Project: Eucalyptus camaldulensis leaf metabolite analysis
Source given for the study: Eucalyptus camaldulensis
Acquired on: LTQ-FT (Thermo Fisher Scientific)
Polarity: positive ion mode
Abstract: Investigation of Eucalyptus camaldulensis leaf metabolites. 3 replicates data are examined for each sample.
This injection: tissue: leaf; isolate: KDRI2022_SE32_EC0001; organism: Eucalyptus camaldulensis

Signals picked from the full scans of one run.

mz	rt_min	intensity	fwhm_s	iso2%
1014.316	31.79	1.5e4	7	-
249.206	31.79	1.5e4	32	-
456.245	31.82	5.2e4	12	-
465.103	31.82	4.6e4	12	-
521.173	31.82	2.0e4	12	-
441.210	31.82	1.4e4	10	-
456.230	31.82	1.3e4	12	-
439.218	31.86	5.6e4	10	-
939.350	31.86	5.5e4	8	-
934.394	31.86	4.7e4	9	-
806.346	31.86	4.4e4	13	-
517.224	31.86	1.9e4	8	-
1005.360	31.90	3.5e4	11	-
376.035	31.90	2.4e4	42	-
512.271	31.90	1.2e4	17	-
503.145	31.90	1.1e4	13	-
854.404	31.93	7.4e4	11	-
859.309	31.93	7.2e4	8	14
441.160	31.93	7.0e4	13	-
859.341	31.93	4.6e4	11	-
441.180	31.93	3.2e4	13	-
441.167	31.93	2.9e4	15	-
1000.405	31.93	1.9e4	13	-
854.354	31.93	1.6e4	8	-
309.991	31.93	1.1e4	55	-
467.187	31.93	1.1e4	11	-
449.179	31.93	1.1e4	11	-
380.033	31.96	7.7e4	205	-
445.171	31.96	6.1e4	13	-
462.198	31.96	5.6e4	19	-
922.362	31.96	4.1e4	8	-
903.388	31.96	3.8e4	11	-
471.171	31.96	2.8e4	9	-
680.263	31.96	2.7e4	8	-
419.170	31.96	2.1e4	13	-
467.138	31.96	1.6e4	21	-
920.415	32.00	7.6e4	11	-
991.314	32.00	6.5e4	9	-
969.335	32.00	5.3e4	9	-
713.269	32.00	4.9e4	11	-
991.356	32.00	4.7e4	9	-
746.274	32.00	4.0e4	9	-
309.998	32.00	3.6e4	71	-
376.028	32.00	3.6e4	85	95
315.071	32.00	3.0e4	11	-
1118.727	32.00	3.0e4	27	-
986.402	32.00	3.0e4	9	-
610.212	32.00	2.3e4	15	-
467.192	32.00	2.2e4	9	-
578.282	32.00	2.1e4	11	-
1093.479	32.00	2.1e4	15	-
333.074	32.00	1.9e4	9	-
925.312	32.00	1.8e4	11	-
507.166	32.00	1.5e4	9	-
437.142	32.04	3.6e4	11	-
457.205	32.04	3.0e4	9	-
504.176	32.04	2.9e4	13	-
303.105	32.04	2.2e4	17	-
432.187	32.04	1.9e4	9	-
658.199	32.12	3.2e4	8	-
641.172	32.12	2.6e4	9	-
708.215	32.12	2.0e4	8	-
499.216	32.12	1.8e4	12	-
569.155	32.12	1.7e4	9	-
494.260	32.12	1.6e4	10	-
515.210	32.12	1.3e4	14	-
659.095	32.15	5.9e4	10	-
810.402	32.15	2.6e4	15	-
663.155	32.15	1.8e4	8	-
271.188	32.15	1.7e4	47	-
713.170	32.15	1.5e4	9	-
378.031	32.18	1.7e4	22	-
569.257	32.18	1.6e4	7	-
564.266	32.21	2.0e4	11	-
361.063	32.21	1.3e4	9	-
547.239	32.21	1.2e4	7	-
395.132	32.24	6.2e4	13	-
623.075	32.24	3.0e4	11	-
448.218	32.24	2.9e4	9	-
569.221	32.24	1.6e4	9	-
249.206	32.24	1.5e4	28	-
434.275	32.24	1.4e4	9	-
811.921	32.24	1.3e4	53	-
1041.289	32.28	2.2e4	11	-
498.165	32.28	2.2e4	16	-
311.995	32.28	2.0e4	29	-
1019.510	32.28	1.7e4	16	-
419.169	32.28	1.7e4	10	-
395.121	32.28	1.4e4	11	-
453.174	32.28	1.2e4	12	-
510.255	32.28	1.1e4	14	-
837.378	32.31	6.3e4	10	-
859.341	32.31	6.1e4	10	-
436.205	32.31	6.0e4	14	-
854.354	32.31	4.3e4	12	-
875.324	32.31	4.0e4	14	-
1277.545	32.31	3.8e4	10	-
420.183	32.31	2.7e4	14	-
1065.444	32.31	2.7e4	8	-
1293.509	32.31	2.5e4	10	-
401.181	32.31	2.3e4	12	-
310.000	32.31	2.2e4	11	-
665.209	32.31	2.0e4	12	-
837.329	32.31	1.4e4	8	-
1102.702	32.31	1.2e4	60	-
859.309	32.34	7.6e4	12	-
647.258	32.34	7.5e4	12	-
441.160	32.34	6.3e4	14	-
534.198	32.34	5.8e4	12	-
856.351	32.34	5.3e4	10	-
397.155	32.34	4.9e4	12	-
436.225	32.34	3.9e4	12	-
377.042	32.34	3.8e4	33	-
854.386	32.34	3.1e4	12	-
1272.589	32.34	2.4e4	8	-
827.263	32.34	2.2e4	12	-
856.301	32.34	1.7e4	8	-
611.288	32.34	1.7e4	51	-
645.240	32.34	1.3e4	24	-
849.244	32.34	1.2e4	10	-
479.192	32.34	1.2e4	8	-
647.229	32.34	1.2e4	10	-
875.272	32.34	1.2e4	12	-
457.205	32.37	5.3e4	10	-
438.165	32.37	4.1e4	12	-
881.342	32.37	2.0e4	12	-
610.259	32.37	1.9e4	241	-
270.100	32.37	1.8e4	18	-
854.430	32.37	1.4e4	10	-
559.310	32.37	1.1e4	24	-
627.230	32.40	4.2e4	24	-
503.144	32.40	3.0e4	16	-
448.255	32.40	1.8e4	13	-
453.210	32.40	1.6e4	13	-
667.222	32.40	1.6e4	17	-
1020.011	32.40	1.6e4	14	-
381.036	32.40	1.3e4	69	-
625.277	32.40	1.1e4	76	-
457.190	32.40	1.1e4	8	-
1081.340	32.44	1.9e4	11	-
595.166	32.48	7.0e4	11	-
617.149	32.48	3.1e4	9	-
463.218	32.48	2.2e4	10	-
470.223	32.48	1.3e4	10	-
475.179	32.48	1.1e4	10	-
485.183	32.48	1.1e4	9	-
658.169	32.52	3.5e4	12	-
641.144	32.52	2.8e4	12	-
663.170	32.52	2.2e4	12	-
659.182	32.52	2.1e4	10	-
641.160	32.52	1.7e4	12	-
841.353	32.55	3.9e4	12	-
663.124	32.55	3.0e4	12	-
381.090	32.55	2.6e4	12	-
623.162	32.55	2.5e4	12	-
428.249	32.58	3.5e4	8	-
377.042	32.58	2.9e4	12	-
439.158	32.58	1.7e4	8	-
1249.448	32.58	1.2e4	14	-
433.205	32.61	4.9e4	12	-
541.190	32.61	4.5e4	10	-
519.208	32.61	4.1e4	12	-
271.188	32.61	1.4e4	14	-
427.194	32.61	1.4e4	19	-
355.171	32.65	6.5e4	22	-
536.235	32.65	1.2e4	12	-
433.244	32.68	1.6e4	12	-
393.189	32.71	6.8e4	8	-
609.256	32.71	3.2e4	578	-
540.245	32.71	3.2e4	12	-
545.200	32.71	2.2e4	14	-
810.903	32.71	2.0e4	57	-
540.613	32.71	1.2e4	18	-
376.028	32.74	3.6e4	115	-
378.025	32.74	3.1e4	16	27
376.034	32.74	2.4e4	22	-
393.177	32.74	1.4e4	14	-
675.190	32.74	1.2e4	8	-
350.209	32.78	5.3e4	14	-
371.197	32.78	2.9e4	14	-
725.337	32.78	2.9e4	10	-
687.325	32.78	2.0e4	10	-
441.177	32.78	1.8e4	8	-
725.361	32.78	1.4e4	10	-
388.233	32.78	1.2e4	12	-
653.209	32.78	1.1e4	10	-
589.347	32.81	6.6e4	15	-
333.191	32.81	4.8e4	12	-
355.177	32.81	4.5e4	15	-
688.246	32.81	4.0e4	12	-
455.153	32.81	2.2e4	10	-
433.171	32.81	2.0e4	8	-
693.202	32.81	2.0e4	14	-
665.375	32.81	1.8e4	10	-
355.157	32.81	1.7e4	12	-
481.169	32.81	1.7e4	10	-
417.144	32.81	1.6e4	14	-
553.263	32.81	1.3e4	18	-
725.302	32.81	1.2e4	7	-
544.276	32.85	2.6e4	10	-
